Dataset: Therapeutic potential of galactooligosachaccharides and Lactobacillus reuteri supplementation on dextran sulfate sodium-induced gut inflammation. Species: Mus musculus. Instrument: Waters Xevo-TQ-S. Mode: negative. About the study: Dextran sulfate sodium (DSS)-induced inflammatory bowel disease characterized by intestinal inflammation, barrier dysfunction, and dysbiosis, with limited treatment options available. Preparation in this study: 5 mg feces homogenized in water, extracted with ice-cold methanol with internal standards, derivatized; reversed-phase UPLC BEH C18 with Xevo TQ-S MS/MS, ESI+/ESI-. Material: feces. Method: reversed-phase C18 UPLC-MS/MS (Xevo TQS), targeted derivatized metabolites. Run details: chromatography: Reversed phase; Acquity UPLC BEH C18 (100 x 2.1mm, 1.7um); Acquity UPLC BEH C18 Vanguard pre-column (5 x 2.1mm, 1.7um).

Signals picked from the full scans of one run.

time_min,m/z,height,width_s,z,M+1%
0.57,123.820,8.2e4,1,-,-
0.63,179.900,5.2e4,2,-,-
0.64,123.820,3.5e4,3,-,-
0.66,299.000,5.3e3,1,-,-
0.68,123.820,1.9e4,1,-,-
0.72,123.820,5.9e3,1,-,-
0.79,123.820,1.4e4,1,-,-
0.79,179.900,9.7e3,1,-,-
0.88,179.900,1.2e4,1,-,-
0.96,179.900,2.5e3,1,-,-
1.03,179.900,3.3e4,1,-,-
1.04,330.000,9.0e3,1,-,-
1.14,123.820,3.0e3,1,-,-
1.15,179.900,9.7e3,1,-,-
1.18,299.000,2.1e4,1,-,-
1.18,251.000,2.1e4,2,-,-
1.19,179.900,1.1e5,2,-,-
1.42,299.000,2.3e4,2,-,-
1.48,251.000,7.6e3,1,-,-
1.51,299.000,2.9e4,5,-,-
1.59,251.000,1.2e3,1,-,-
1.63,251.000,4.5e3,1,-,-
1.66,299.000,2.1e4,2,-,-
1.70,330.000,4.4e4,5,-,-
